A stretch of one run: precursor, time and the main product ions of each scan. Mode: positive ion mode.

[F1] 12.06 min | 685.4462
<peaks>
• 683.5968 — 1000;
• 682.5992 — 74;
• 529.9229 — 74;
• 271.1383 — 67;
• 266.0771 — 59;
• 266.0236 — 101;
• 227.0059 — 95;
• 215.1857 — 79;
• 184.9305 — 57;
• 130.0170 — 121
</peaks>

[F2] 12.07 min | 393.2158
<peaks>
• 391.2926 — 323;
• 370.3689 — 273;
• 368.0358 — 310;
• 329.2454 — 267;
• 323.1197 — 348;
• 257.1369 — 360;
• 227.0065 — 1000;
• 189.0925 — 267;
• 169.0822 — 261;
• 158.9970 — 366
</peaks>

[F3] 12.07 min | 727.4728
<peaks>
• 725.6117 — 113;
• 688.6675 — 124;
• 687.6110 — 147;
• 686.6039 — 528;
• 685.5992 — 1000;
• 657.5259 — 255;
• 413.2964 — 111;
• 266.0173 — 171;
• 253.0549 — 115;
• 159.0055 — 235
</peaks>

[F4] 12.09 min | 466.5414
<peaks>
• 464.2883 — 392;
• 463.7833 — 594;
• 463.2955 — 1000;
• 379.4654 — 278;
• 265.9618 — 643;
• 242.2841 — 414;
• 172.1161 — 251;
• 155.0640 — 238;
• 129.9840 — 308;
• 107.0721 — 242
</peaks>

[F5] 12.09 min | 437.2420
<peaks>
• 435.3503 — 554;
• 435.2606 — 716;
• 435.1444 — 621;
• 434.2801 — 1000;
• 301.1778 — 811;
• 298.9231 — 730;
• 287.1491 — 540;
• 226.9596 — 689;
• 133.9797 — 649;
• 108.0526 — 649
</peaks>

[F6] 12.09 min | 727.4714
<peaks>
• 725.4603 — 154;
• 725.4073 — 144;
• 686.4393 — 797;
• 685.4309 — 1000;
• 659.4636 — 121;
• 547.8806 — 133;
• 448.7968 — 133;
• 420.8858 — 128;
• 265.9605 — 128;
• 226.9506 — 149
</peaks>

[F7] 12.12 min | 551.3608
<peaks>
• 551.3527 — 1000;
• 482.2629 — 191;
• 481.2581 — 334;
• 437.2649 — 115;
• 226.9552 — 187;
• 200.1062 — 111;
• 199.0883 — 104;
• 171.0605 — 158;
• 130.0014 — 125;
• 120.0579 — 104
</peaks>

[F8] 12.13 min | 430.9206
<peaks>
• 429.2735 — 59;
• 363.0082 — 33;
• 295.0057 — 51;
• 276.2175 — 24;
• 266.9998 — 24;
• 229.0183 — 25;
• 228.0133 — 34;
• 227.0062 — 1000;
• 159.0030 — 159;
• 130.0184 — 33
</peaks>

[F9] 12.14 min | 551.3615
<peaks>
• 549.7434 — 191;
• 548.7015 — 237;
• 548.4980 — 195;
• 513.4919 — 191;
• 503.3621 — 218;
• 482.3734 — 294;
• 481.3727 — 1000;
• 466.4233 — 195;
• 233.2439 — 229;
• 130.0221 — 252
</peaks>

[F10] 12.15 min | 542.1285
<peaks>
• 540.4489 — 566;
• 540.4048 — 535;
• 539.7386 — 535;
• 539.4382 — 970;
• 539.4064 — 1000;
• 507.9328 — 596;
• 459.0572 — 515;
• 363.0122 — 556;
• 231.1722 — 566;
• 200.9973 — 525
</peaks>

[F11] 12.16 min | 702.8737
<peaks>
• 700.7767 — 118;
• 567.1601 — 206;
• 499.2219 — 86;
• 499.1351 — 291;
• 433.1310 — 114;
• 431.1219 — 1000;
• 363.1034 — 223;
• 227.0593 — 784;
• 159.0411 — 288;
• 130.0527 — 93
</peaks>

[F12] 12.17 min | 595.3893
<peaks>
• 593.6599 — 317;
• 592.6595 — 371;
• 547.5208 — 341;
• 526.5480 — 323;
• 525.5371 — 1000;
• 513.5930 — 383;
• 506.4581 — 353;
• 227.0585 — 611;
• 213.2036 — 311;
• 159.0445 — 503
</peaks>

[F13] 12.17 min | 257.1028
<peaks>
• 255.3134 — 836;
• 255.2452 — 909;
• 255.1880 — 764;
• 201.2235 — 1000;
• 187.8451 — 727;
• 187.1418 — 673;
• 174.1956 — 673;
• 121.0579 — 691;
• 90.9704 — 727;
• 70.0231 — 636
</peaks>

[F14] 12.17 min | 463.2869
<peaks>
• 444.2259 — 490;
• 393.3957 — 810;
• 389.8714 — 590;
• 353.4347 — 480;
• 311.0522 — 510;
• 230.1152 — 540;
• 228.0633 — 450;
• 227.0595 — 1000;
• 219.0243 — 470;
• 159.0425 — 470
</peaks>

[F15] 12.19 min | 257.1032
<peaks>
• 255.3027 — 1000;
• 229.9705 — 940;
• 197.2085 — 820;
• 189.0559 — 860
</peaks>

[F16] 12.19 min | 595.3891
<peaks>
• 593.7943 — 602;
• 593.6500 — 539;
• 550.8600 — 492;
• 526.5464 — 750;
• 525.5374 — 641;
• 431.1140 — 430;
• 363.0998 — 531;
• 334.3763 — 430;
• 227.0602 — 1000;
• 96.1342 — 453
</peaks>

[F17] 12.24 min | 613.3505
<peaks>
• 611.7274 — 812;
• 611.6236 — 911;
• 610.9502 — 980;
• 610.6585 — 763;
• 483.4880 — 495;
• 481.3586 — 475;
• 349.3533 — 495;
• 227.0609 — 1000;
• 167.1537 — 545;
• 122.1547 — 505
</peaks>

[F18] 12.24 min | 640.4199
<peaks>
• 637.8193 — 700;
• 637.6785 — 750;
• 570.5892 — 725;
• 569.5955 — 963;
• 331.3443 — 675;
• 257.2888 — 713;
• 257.2632 — 650;
• 256.2074 — 650;
• 237.1876 — 588;
• 227.0639 — 1000
</peaks>

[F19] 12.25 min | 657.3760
<peaks>
• 655.8376 — 630;
• 654.8145 — 891;
• 654.7589 — 587;
• 654.7015 — 858;
• 525.0893 — 717;
• 473.4682 — 587;
• 323.2805 — 587;
• 227.0595 — 1000;
• 123.1613 — 652;
• 122.1539 — 858
</peaks>

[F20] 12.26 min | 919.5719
<peaks>
• 917.9849 — 249;
• 677.6200 — 241;
• 593.5453 — 217;
• 592.5450 — 350;
• 591.5419 — 1000;
• 559.5007 — 247;
• 531.4952 — 575;
• 476.4874 — 169;
• 431.1216 — 250;
• 227.0586 — 355
</peaks>

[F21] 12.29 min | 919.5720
<peaks>
• 917.9990 — 819;
• 606.5746 — 307;
• 605.5587 — 345;
• 592.5438 — 415;
• 591.5433 — 1000;
• 545.5109 — 295;
• 531.4893 — 310;
• 504.4859 — 372;
• 431.1188 — 383;
• 227.0572 — 752
</peaks>

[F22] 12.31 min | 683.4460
<peaks>
• 681.5811 — 639;
• 681.5396 — 691;
• 615.9927 — 598;
• 613.4907 — 660;
• 469.4519 — 516;
• 431.0106 — 619;
• 325.1345 — 526;
• 226.9980 — 536;
• 223.1779 — 505;
• 159.0021 — 1000
</peaks>

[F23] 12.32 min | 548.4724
<peaks>
• 546.5319 — 635;
• 542.0994 — 487;
• 529.5008 — 504;
• 482.3611 — 513;
• 481.3800 — 869;
• 441.4190 — 504;
• 298.3487 — 556;
• 270.3084 — 1000;
• 206.9850 — 513;
• 176.0639 — 435
</peaks>

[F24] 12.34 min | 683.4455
<peaks>
• 681.6602 — 467;
• 681.5833 — 567;
• 681.5394 — 393;
• 614.4796 — 393;
• 613.4824 — 567;
• 568.0348 — 427;
• 567.0238 — 527;
• 431.0181 — 447;
• 363.0106 — 453;
• 227.0058 — 1000
</peaks>

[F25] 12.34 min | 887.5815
<peaks>
• 885.7642 — 557;
• 828.7477 — 545;
• 611.4102 — 575;
• 610.4233 — 455;
• 522.7150 — 419;
• 494.6793 — 449;
• 468.6610 — 455;
• 352.9836 — 419;
• 227.0054 — 1000;
• 159.0019 — 485
</peaks>

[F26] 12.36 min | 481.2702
<peaks>
• 479.3605 — 908;
• 479.2321 — 645;
• 478.3523 — 842;
• 438.3506 — 750;
• 302.0020 — 631;
• 272.3287 — 671;
• 227.0016 — 1000;
• 210.1674 — 658;
• 210.1039 — 763;
• 184.0443 — 618
</peaks>

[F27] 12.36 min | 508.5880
<peaks>
• 469.4521 — 612;
• 442.4081 — 898;
• 441.4013 — 1000;
• 438.3506 — 755;
• 437.3417 — 765;
• 384.1679 — 520;
• 266.0215 — 673;
• 227.0045 — 551;
• 198.0234 — 623;
• 174.9828 — 541
</peaks>

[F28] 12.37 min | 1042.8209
<peaks>
• 975.0434 — 195;
• 907.0529 — 190;
• 771.0446 — 282;
• 567.0259 — 147;
• 507.4226 — 123;
• 499.0245 — 179;
• 431.0139 — 239;
• 363.0112 — 225;
• 227.0062 — 1000;
• 159.0024 — 326
</peaks>

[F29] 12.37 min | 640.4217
<peaks>
• 638.5563 — 619;
• 637.5938 — 1000;
• 622.4021 — 524;
• 573.7431 — 733;
• 569.4398 — 990;
• 567.0402 — 505;
• 291.0953 — 562;
• 267.0250 — 533;
• 228.0092 — 771;
• 227.0092 — 847
</peaks>

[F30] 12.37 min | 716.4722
<peaks>
• 713.6016 — 489;
• 712.6000 — 617;
• 583.9916 — 390;
• 583.0275 — 574;
• 446.9987 — 482;
• 266.0291 — 432;
• 228.0153 — 362;
• 227.0053 — 1000;
• 159.0021 — 851;
• 130.0223 — 383
</peaks>

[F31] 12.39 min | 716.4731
<peaks>
• 716.4672 — 1000;
• 713.4372 — 71;
• 713.3846 — 71;
• 712.4759 — 52;
• 631.9578 — 59;
• 447.9194 — 75;
• 443.2897 — 70;
• 432.2299 — 50;
• 255.1939 — 54;
• 226.9531 — 128
</peaks>

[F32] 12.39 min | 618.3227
<peaks>
• 579.2875 — 198;
• 578.2930 — 175;
• 577.2870 — 486;
• 523.2252 — 345;
• 521.2252 — 622;
• 335.0665 — 194;
• 333.0675 — 450;
• 317.0556 — 381;
• 316.0601 — 240;
• 315.0577 — 1000
</peaks>

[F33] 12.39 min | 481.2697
<peaks>
• 481.2644 — 1000;
• 479.2514 — 68;
• 478.5356 — 89;
• 478.4233 — 56;
• 413.2592 — 50;
• 317.1115 — 51;
• 245.2739 — 61;
• 226.9548 — 96;
• 150.0261 — 61;
• 123.1157 — 57
</peaks>

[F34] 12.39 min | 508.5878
<peaks>
• 508.5822 — 1000;
• 506.5679 — 88;
• 506.5166 — 89;
• 492.5787 — 73;
• 492.5459 — 90;
• 437.2279 — 113;
• 291.2332 — 79;
• 270.3134 — 84;
• 226.9499 — 184;
• 173.0849 — 71
</peaks>

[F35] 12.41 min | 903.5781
<peaks>
• 771.0368 — 181;
• 662.4625 — 407;
• 661.4618 — 1000;
• 660.4472 — 123;
• 635.0333 — 143;
• 576.4058 — 311;
• 575.4034 — 824;
• 567.0284 — 119;
• 515.3673 — 178;
• 227.0052 — 418
</peaks>

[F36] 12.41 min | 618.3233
<peaks>
• 579.4246 — 384;
• 578.4305 — 446;
• 577.4245 — 805;
• 523.3483 — 450;
• 522.3547 — 292;
• 521.3489 — 926;
• 333.1475 — 694;
• 317.1303 — 547;
• 316.1374 — 350;
• 315.1317 — 1000
</peaks>

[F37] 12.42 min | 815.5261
<peaks>
• 680.0714 — 588;
• 592.9528 — 577;
• 556.3590 — 565;
• 553.9718 — 565;
• 499.0007 — 553;
• 365.0258 — 529;
• 337.2214 — 553;
• 312.2430 — 553;
• 227.0009 — 788;
• 159.0017 — 1000
</peaks>

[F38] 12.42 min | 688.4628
<peaks>
• 686.6171 — 1000;
• 685.6030 — 376;
• 684.6183 — 214;
• 433.3108 — 109;
• 432.3171 — 209;
• 430.3157 — 422;
• 395.3313 — 109;
• 394.3239 — 245;
• 375.4162 — 107;
• 227.0036 — 231
</peaks>

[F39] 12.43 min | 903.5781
<peaks>
• 663.6290 — 163;
• 662.6187 — 596;
• 661.6194 — 1000;
• 635.1824 — 155;
• 576.5480 — 579;
• 575.5425 — 826;
• 567.1581 — 154;
• 516.4952 — 184;
• 515.4932 — 397;
• 227.0586 — 378
</peaks>

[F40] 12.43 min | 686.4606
<peaks>
• 684.7682 — 657;
• 683.8503 — 108;
• 683.7682 — 1000;
• 432.4161 — 202;
• 431.4169 — 202;
• 430.4156 — 353;
• 363.1024 — 171;
• 227.0614 — 343;
• 159.0353 — 137;
• 135.0698 — 106
</peaks>

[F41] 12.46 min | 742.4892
<peaks>
• 686.1317 — 310;
• 544.4877 — 310;
• 470.0388 — 793;
• 431.0147 — 391;
• 369.0525 — 328;
• 266.0197 — 701;
• 257.1243 — 299;
• 227.0088 — 1000;
• 198.0202 — 299;
• 159.0021 — 782
</peaks>

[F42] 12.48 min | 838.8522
<peaks>
• 702.8582 — 491;
• 634.8728 — 254;
• 566.8856 — 573;
• 499.8972 — 93;
• 498.8954 — 197;
• 430.9123 — 235;
• 362.9228 — 168;
• 294.9388 — 93;
• 226.9485 — 1000;
• 158.9629 — 152
</peaks>

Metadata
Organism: Cyanobacteria
Acquired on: maXis
Study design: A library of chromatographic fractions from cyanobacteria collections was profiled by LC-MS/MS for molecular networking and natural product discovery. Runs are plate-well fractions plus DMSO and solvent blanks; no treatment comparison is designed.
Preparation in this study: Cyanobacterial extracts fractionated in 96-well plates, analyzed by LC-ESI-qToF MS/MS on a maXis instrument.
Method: LC-ESI-qToF MS/MS, maXis
Dataset: Cyanobacteria
